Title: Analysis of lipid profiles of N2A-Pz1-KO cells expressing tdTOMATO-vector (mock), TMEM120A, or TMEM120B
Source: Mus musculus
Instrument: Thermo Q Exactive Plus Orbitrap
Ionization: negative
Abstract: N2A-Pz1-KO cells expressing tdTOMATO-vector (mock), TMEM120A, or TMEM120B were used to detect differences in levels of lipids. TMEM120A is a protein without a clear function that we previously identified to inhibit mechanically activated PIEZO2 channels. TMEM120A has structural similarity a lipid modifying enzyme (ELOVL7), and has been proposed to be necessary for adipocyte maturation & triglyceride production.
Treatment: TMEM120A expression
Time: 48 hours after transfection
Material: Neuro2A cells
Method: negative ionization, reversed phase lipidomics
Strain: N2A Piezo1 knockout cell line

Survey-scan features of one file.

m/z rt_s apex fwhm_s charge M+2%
1083.6680 904 3.9e4 6 - -
428.8736 905 2.0e5 471 - -
739.6097 905 1.6e5 22 1 -
723.6712 905 9.8e4 9 - -
642.5761 905 5.2e4 12 - -
727.5907 905 4.7e4 10 - -
700.9895 905 1.3e5 16 - -
745.5990 905 8.5e4 11 1 -
239.0957 905 7.9e4 77 - -
646.5646 905 7.4e4 7 - -
831.6330 905 4.1e4 9 - -
772.6203 905 4.1e4 7 - -
934.7006 906 1.3e5 27 - -
659.5384 906 1.2e5 10 1 51
788.6548 906 5.4e4 4 - -
461.0146 906 5.4e4 24 - -
325.3110 906 4.5e4 16 - -
849.6015 906 4.0e4 43 - -
617.5286 907 1.5e5 9 1 -
686.5589 907 1.2e5 9 - -
982.7519 907 6.7e4 16 - -
715.5086 907 6.6e4 22 - -
513.4440 907 6.5e4 7 - -
858.6630 907 4.1e4 2 - -
726.5027 907 2.0e5 18 2 -
722.6675 907 1.8e5 11 - -
641.5727 907 1.2e5 11 - -
681.6781 907 9.4e4 13 - -
559.4709 907 7.4e4 10 - -
1038.7374 907 5.8e4 8 - -
703.5897 907 5.2e4 4 - -
211.1340 907 5.1e4 274 - -
725.6423 907 4.3e4 7 - -
701.9975 908 9.7e4 16 - -
547.5455 908 6.3e4 18 - -
739.5104 908 4.9e4 16 - -
277.1445 908 4.0e4 4 - -
743.5434 908 3.9e4 45 - -
788.6569 908 6.8e4 9 - -
619.5253 908 4.9e4 7 - -
815.6747 908 4.7e4 10 - -
467.3030 908 4.3e4 36 - -
561.5616 909 1.5e5 12 - -
667.5879 909 1.5e5 12 1 -
479.4741 909 1.5e5 10 - -
685.5554 909 1.2e5 8 - -
802.8122 909 9.5e4 10 - -
613.5811 909 5.9e4 8 - -
682.6814 909 5.5e4 10 - -
621.9225 909 5.4e4 81 - -
918.7189 909 5.0e4 21 - -
983.7555 909 4.9e4 12 - -
503.4830 909 2.5e5 10 1 -
944.7370 909 1.0e5 16 1 -
712.5739 909 8.7e4 10 - -
771.6167 909 7.1e4 9 - -
716.5689 909 4.4e4 9 - -
238.9881 909 4.1e4 45 - -
241.0198 910 1.7e5 202 - -
643.5440 910 9.5e4 13 1 34
441.0693 910 4.1e4 3 - -
575.5771 910 2.9e5 13 1 -
801.8088 910 1.5e5 10 - -
728.0126 910 9.8e4 20 - -
814.6714 910 8.4e4 12 - -
562.5650 910 6.9e4 12 - -
754.6955 910 4.4e4 5 - -
916.7401 911 2.1e5 15 - -
289.0341 911 6.3e4 103 - -
667.6606 911 6.0e4 12 - -
327.1803 911 5.2e4 243 - -
611.4895 911 4.2e4 5 - -
279.1636 911 3.9e4 65 - -
873.8676 911 6.7e4 9 1 -
298.1562 911 6.5e4 245 - -
315.2288 911 5.4e4 36 - -
1157.6242 912 2.3e5 11 1 23
640.5998 912 4.7e4 11 - -
693.6052 912 3.9e4 10 - -
240.9834 913 2.9e5 269 - -
934.7413 913 1.1e5 15 - -
892.7313 913 6.0e4 16 - -
736.6832 913 2.9e5 10 1 13
578.5961 913 2.8e5 12 1 -
917.7435 913 1.5e5 15 - -
701.4945 913 1.2e5 21 - -
1160.5990 913 7.0e4 10 1 -
761.6320 913 5.9e4 13 1 -
665.6565 913 5.1e4 13 - -
253.1447 913 4.3e4 127 - -
935.7091 914 1.1e5 17 - -
1040.7540 914 8.1e4 15 - -
728.5151 914 6.4e4 18 - -
739.6571 914 5.7e4 11 - -
796.6353 914 3.1e5 11 1 -
678.6421 914 1.5e5 10 1 -
715.0042 914 1.0e5 16 - -
491.4831 914 9.1e4 11 - -
960.7637 915 2.2e5 29 - -
856.6836 915 9.7e4 10 1 -
